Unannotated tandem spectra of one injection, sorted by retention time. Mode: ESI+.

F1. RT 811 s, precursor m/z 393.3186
Main peaks, > 10 %: [121.036 / 149.031 / 150.033 / 167.043 / 201.172 / 349.257]
Other peaks, ≤ 10 %: [86.946 / 98.974 / 111.091 / 131.008 / 133.089 / 175.004 / 195.083 / 272.899 / 303.249 / 313.179 / 391.303 / 393.314]

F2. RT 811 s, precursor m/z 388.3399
Main peaks, > 10 %: [137.102 / 147.086 / 149.031 / 161.141 / 166.102 / 173.140 / 187.175 / 201.172 / 220.033 / 234.240 / 255.194 / 284.229 / 329.207 / 347.255 / 350.195 / 386.375]
Other peaks, ≤ 10 %: [156.994 / 326.193]

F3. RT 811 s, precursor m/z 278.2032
Main peaks, > 10 %: [121.035 / 149.030 / 186.137 / 234.138 / 278.206]
Other peaks, ≤ 10 %: [94.960 / 103.060 / 123.051 / 135.020 / 183.126 / 186.105 / 187.060 / 191.090 / 207.130 / 221.136 / 233.138 / 249.165 / 251.133]

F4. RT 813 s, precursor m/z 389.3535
Main peaks, > 10 %: [121.034 / 149.029 / 345.215 / 389.350]
Other peaks, ≤ 10 %: [148.050 / 157.110 / 165.061 / 167.041 / 179.153 / 184.895 / 201.875 / 217.197 / 227.113 / 237.128 / 245.147 / 265.124 / 291.157 / 297.195]

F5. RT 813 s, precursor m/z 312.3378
Main peaks, > 10 %: [54.010 / 170.967 / 198.153 / 253.132 / 253.191 / 268.319 / 288.865 / 310.325 / 312.340]
Other peaks, ≤ 10 %: [144.141 / 151.045 / 159.134 / 167.098 / 169.121 / 176.994 / 192.135 / 208.213 / 272.174]

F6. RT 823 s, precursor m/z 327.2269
Main peaks, > 10 %: [186.218 / 186.981 / 325.214 / 327.227]
Other peaks, ≤ 10 %: [147.113 / 150.999 / 172.991 / 179.085 / 210.882 / 213.128 / 233.895 / 243.883 / 256.884 / 257.264 / 264.276 / 271.171 / 301.131 / 321.768]

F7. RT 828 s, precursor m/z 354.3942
Main peaks, > 10 %: [284.311 / 285.315 / 354.393]
Other peaks, ≤ 10 %: [104.112 / 105.077 / 116.114 / 144.161 / 145.028 / 154.920 / 158.162 / 175.159 / 192.029 / 233.886 / 284.357 / 287.329 / 311.259 / 313.152 / 335.264]

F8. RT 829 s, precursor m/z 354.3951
Main peaks, > 10 %: [284.310 / 354.393]
Other peaks, ≤ 10 %: [102.098 / 105.078 / 117.037 / 130.129 / 144.146 / 145.114 / 146.103 / 158.162 / 186.184 / 243.141 / 282.744 / 285.317 / 316.244 / 324.126 / 327.906 / 335.133]

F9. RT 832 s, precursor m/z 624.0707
Main peaks, > 10 %: [540.036 / 622.066]
Other peaks, ≤ 10 %: [125.999 / 290.942 / 291.952 / 331.976 / 351.986 / 393.993 / 412.005 / 414.003 / 414.988 / 456.016 / 476.024 / 477.027 / 478.016 / 558.052 / 621.998 / 624.070]

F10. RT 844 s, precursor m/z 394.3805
Main peaks, > 10 %: [134.108 / 394.381]
Other peaks, ≤ 10 %: [106.072 / 135.111 / 143.016 / 145.030 / 147.137 / 175.005 / 184.906 / 215.070 / 225.010 / 270.104 / 313.199 / 322.280 / 323.287 / 323.369 / 324.287 / 349.260]

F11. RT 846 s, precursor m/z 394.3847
Main peaks, > 10 %: [134.110 / 394.385]
Other peaks, ≤ 10 %: [106.075 / 135.113 / 282.247 / 322.283 / 323.290 / 324.293]

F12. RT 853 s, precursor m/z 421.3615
Main peaks, > 10 %: [147.002 / 153.078 / 154.076 / 187.023 / 193.035 / 197.155 / 280.908 / 309.224 / 309.263 / 321.188 / 365.291 / 365.326 / 366.298 / 376.345 / 385.134 / 419.320 / 419.394 / 421.364]

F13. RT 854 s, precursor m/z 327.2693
Main peaks, > 10 %: [325.256 / 327.269]
Other peaks, ≤ 10 %: [117.977 / 124.107 / 126.983 / 128.977 / 192.893 / 202.901 / 203.169 / 207.147 / 210.908 / 215.913 / 220.891 / 233.931 / 238.908 / 240.905 / 243.913 / 261.925]

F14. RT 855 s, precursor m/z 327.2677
Main peaks, > 10 %: [228.921 / 233.930 / 243.915 / 325.252 / 327.268]
Other peaks, ≤ 10 %: [116.982 / 157.044 / 191.043 / 192.895 / 215.912 / 217.913 / 220.895 / 222.892 / 223.891 / 225.187 / 240.896 / 245.907 / 263.925]

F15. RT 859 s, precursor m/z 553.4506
Main peaks, > 10 %: [101.088 / 155.087 / 158.062 / 199.125 / 236.267 / 251.171 / 259.121 / 295.294 / 313.217 / 315.224 / 327.280 / 345.283 / 389.189 / 417.316 / 446.230 / 462.231 / 551.420 / 553.457]

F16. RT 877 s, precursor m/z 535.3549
Main peaks, > 10 %: [143.024 / 158.972 / 190.892 / 288.036 / 308.815 / 336.816 / 363.344 / 371.176 / 381.819 / 408.810 / 415.827 / 421.044 / 453.811 / 469.838 / 471.824 / 532.409 / 533.409 / 535.353]

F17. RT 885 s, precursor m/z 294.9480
Main peaks, > 10 %: [115.968 / 117.963 / 117.985 / 119.958 / 211.950 / 220.066 / 229.963 / 231.957 / 247.979 / 251.014 / 293.230]
Other peaks, ≤ 10 %: [123.044 / 125.025 / 133.978 / 160.127 / 187.110 / 187.976 / 280.155]

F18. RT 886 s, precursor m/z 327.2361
Main peaks, > 10 %: [186.225 / 192.879 / 210.890 / 243.885 / 245.888 / 258.893 / 261.898 / 325.226 / 327.237]
Other peaks, ≤ 10 %: [118.968 / 158.967 / 217.890 / 220.880 / 230.862 / 233.907 / 234.900 / 235.902 / 236.902]

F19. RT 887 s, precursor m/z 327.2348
Main peaks, > 10 %: [115.965 / 116.973 / 192.878 / 210.884 / 215.893 / 217.888 / 220.871 / 233.900 / 327.235]
Other peaks, ≤ 10 %: [135.980 / 162.055 / 203.894 / 222.860 / 230.876 / 235.900 / 238.883 / 263.896 / 325.217]

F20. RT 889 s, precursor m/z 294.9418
Main peaks, > 10 %: [115.965 / 117.961 / 118.963 / 119.954 / 150.101 / 158.967 / 159.036 / 198.115 / 211.947 / 229.961 / 247.970 / 248.004 / 259.132]
Other peaks, ≤ 10 %: [115.997 / 160.985 / 199.110 / 242.132 / 254.146]

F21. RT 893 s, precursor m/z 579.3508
Main peaks, > 10 %: [162.989 / 172.005 / 243.123 / 255.061 / 278.109 / 327.228 / 343.222 / 373.094 / 397.413 / 414.226 / 423.227 / 505.320 / 579.346]
Other peaks, ≤ 10 %: [146.911 / 184.068 / 184.106 / 224.909 / 577.330]

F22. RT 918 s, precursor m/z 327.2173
Main peaks, > 10 %: [186.216 / 194.864 / 210.873 / 215.884 / 228.890 / 233.887 / 243.872 / 256.879 / 261.885 / 325.202 / 327.218]
Other peaks, ≤ 10 %: [115.959 / 220.863 / 230.856 / 235.890 / 236.888 / 245.869 / 253.899]

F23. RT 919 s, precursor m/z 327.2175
Main peaks, > 10 %: [116.971 / 117.953 / 158.957 / 192.864 / 215.879 / 230.863 / 232.853 / 233.890 / 238.872 / 240.863 / 243.876 / 251.895 / 325.199 / 327.217]
Other peaks, ≤ 10 %: [115.957 / 217.879 / 228.887 / 256.879]

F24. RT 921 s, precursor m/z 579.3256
Main peaks, > 10 %: [327.221 / 354.096 / 402.247 / 579.326]
Other peaks, ≤ 10 %: [176.052 / 215.019 / 273.169 / 284.797 / 325.189 / 330.151 / 341.181 / 373.216 / 376.077 / 399.135 / 488.184 / 494.219 / 576.406 / 577.342]

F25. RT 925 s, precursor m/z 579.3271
Main peaks, > 10 %: [158.956 / 184.880 / 269.163 / 328.208 / 340.929 / 343.210 / 345.219 / 413.043 / 413.176 / 444.085 / 494.406 / 579.332]
Other peaks, ≤ 10 %: [107.962 / 257.124 / 299.185 / 305.851 / 411.171 / 453.255]

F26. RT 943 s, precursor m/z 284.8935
Main peaks, > 10 %: [115.958 / 126.959 / 185.877 / 192.862 / 194.861 / 202.856 / 210.871 / 215.880 / 217.872 / 220.856 / 222.852 / 228.882 / 230.862 / 233.887 / 235.882 / 238.863 / 251.897 / 261.882]

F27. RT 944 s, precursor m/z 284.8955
Main peaks, > 10 %: [115.958 / 126.961 / 192.863 / 202.857 / 204.851 / 210.872 / 212.869 / 215.878 / 217.874 / 220.856 / 228.884 / 230.863 / 232.852 / 233.890 / 235.883 / 238.865 / 244.870 / 246.891]

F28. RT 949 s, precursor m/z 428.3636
Main peaks, > 10 %: [428.365]
Other peaks, ≤ 10 %: [97.097 / 130.146 / 133.977 / 141.010 / 147.946 / 152.985 / 158.960 / 174.994 / 183.054 / 201.039 / 256.078 / 258.734 / 293.186 / 303.281 / 303.846 / 383.270 / 426.272]

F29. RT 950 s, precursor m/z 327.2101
Main peaks, > 10 %: [210.874 / 215.877 / 220.851 / 228.880 / 233.887 / 235.882 / 245.867 / 325.197 / 327.209]
Other peaks, ≤ 10 %: [115.960 / 158.955 / 207.862 / 217.870 / 222.850 / 243.871 / 247.859 / 256.921 / 261.877]

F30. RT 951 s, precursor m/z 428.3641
Main peaks, > 10 %: [158.955 / 289.133 / 428.361]
Other peaks, ≤ 10 %: [173.087 / 193.021 / 198.981 / 205.069 / 208.055 / 215.048 / 228.052 / 232.107 / 260.043 / 262.092 / 301.125 / 342.160 / 363.150 / 413.342 / 426.260]

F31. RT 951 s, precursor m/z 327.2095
Main peaks, > 10 %: [192.861 / 215.875 / 233.886 / 261.881 / 263.874 / 325.196 / 327.210]
Other peaks, ≤ 10 %: [210.871 / 216.879 / 217.873 / 220.853 / 222.853 / 232.844 / 235.879 / 238.864 / 243.869 / 245.869 / 279.886]

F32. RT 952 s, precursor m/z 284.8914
Main peaks, > 10 %: [115.957 / 192.861 / 194.857 / 202.857 / 210.871 / 211.870 / 212.863 / 215.877 / 217.873 / 220.859 / 222.852 / 228.879 / 230.859 / 232.853 / 233.885 / 235.879 / 238.864 / 240.859]

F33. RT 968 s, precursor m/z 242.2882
Main peaks, > 10 %: [85.982 / 87.064 / 94.890 / 130.164 / 142.161 / 143.087 / 184.214 / 186.225 / 187.121 / 242.289]
Other peaks, ≤ 10 %: [44.944 / 96.120 / 142.186 / 143.159 / 158.965 / 168.058 / 181.107 / 197.080]

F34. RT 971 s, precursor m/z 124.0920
Main peaks, > 10 %: [71.978 / 95.067 / 106.071 / 107.065 / 124.092]
Other peaks, ≤ 10 %: [108.074 / 109.082 / 121.085]

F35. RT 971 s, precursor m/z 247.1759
Main peaks, > 10 %: [124.092 / 148.092 / 165.119]
Other peaks, ≤ 10 %: [107.065 / 111.022 / 123.098 / 123.847 / 125.093 / 132.080 / 149.095 / 161.113 / 165.145 / 174.139 / 189.119 / 190.993 / 206.151 / 217.179 / 245.205]

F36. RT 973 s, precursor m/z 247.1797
Main peaks, > 10 %: [107.065 / 124.093 / 125.096 / 148.095 / 165.122]
Other peaks, ≤ 10 %: [55.015 / 82.904 / 86.930 / 92.109 / 112.048 / 113.094 / 124.048 / 148.064 / 149.097 / 163.103 / 166.126 / 189.125 / 206.148]

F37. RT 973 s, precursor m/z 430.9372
Main peaks, > 10 %: [158.972 / 184.897 / 226.963]
Other peaks, ≤ 10 %: [90.981 / 91.983 / 112.113 / 159.976 / 180.993 / 184.927 / 228.966 / 229.025 / 234.928 / 294.956 / 351.123 / 365.221 / 382.364 / 383.302 / 387.388]

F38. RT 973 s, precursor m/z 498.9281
Main peaks, > 10 %: [157.019 / 158.973 / 159.013 / 159.978 / 160.978 / 184.898 / 200.965 / 226.964 / 261.932 / 294.957 / 312.999 / 320.883 / 336.096 / 363.139]
Other peaks, ≤ 10 %: [148.093 / 182.908 / 408.907 / 441.245]

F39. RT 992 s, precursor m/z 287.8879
Main peaks, > 10 %: [131.973 / 143.049 / 156.868 / 172.863 / 174.898 / 180.881 / 189.869 / 190.872 / 200.866 / 204.890 / 208.883 / 210.917 / 215.903 / 218.868 / 226.892 / 236.876 / 237.891 / 264.879]

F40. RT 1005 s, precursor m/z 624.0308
Main peaks, > 10 %: [540.006 / 622.029]
Other peaks, ≤ 10 %: [125.991 / 287.947 / 290.924 / 331.955 / 333.946 / 351.961 / 393.970 / 413.977 / 415.970 / 455.987 / 457.983 / 475.991 / 477.988 / 541.009 / 558.017 / 624.037]

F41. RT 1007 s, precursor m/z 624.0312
Main peaks, > 10 %: [540.005 / 622.029]
Other peaks, ≤ 10 %: [269.934 / 289.940 / 290.930 / 329.959 / 331.952 / 393.969 / 413.978 / 415.971 / 455.986 / 457.981 / 475.993 / 477.989 / 541.010 / 558.017 / 559.015 / 624.033]

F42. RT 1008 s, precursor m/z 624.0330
Main peaks, > 10 %: [540.005 / 622.029]
Other peaks, ≤ 10 %: [125.992 / 269.935 / 289.943 / 331.952 / 351.959 / 393.969 / 413.977 / 415.972 / 455.986 / 457.982 / 475.993 / 477.990 / 541.006 / 558.016 / 559.016 / 624.037]

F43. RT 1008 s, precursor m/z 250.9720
Main peaks, > 10 %: [98.984 / 113.963 / 114.961 / 115.959 / 117.959 / 118.993 / 133.968 / 135.869 / 164.941 / 165.003 / 176.041 / 185.931 / 227.967]
Other peaks, ≤ 10 %: [97.989 / 131.975 / 150.904 / 150.928 / 188.015]

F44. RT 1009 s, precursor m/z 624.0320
Main peaks, > 10 %: [540.005 / 622.029]
Other peaks, ≤ 10 %: [269.937 / 311.946 / 331.954 / 333.947 / 351.958 / 353.957 / 373.964 / 393.968 / 413.975 / 415.973 / 455.985 / 475.991 / 477.987 / 541.007 / 558.016 / 624.035]

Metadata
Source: Homo sapiens
Mass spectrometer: maXis
Preparation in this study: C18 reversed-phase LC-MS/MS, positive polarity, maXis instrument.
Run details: clinical group: inflammatory bowel disease; material: stool; method: C18 LC-MS/MS, positive mode, maXis
Title: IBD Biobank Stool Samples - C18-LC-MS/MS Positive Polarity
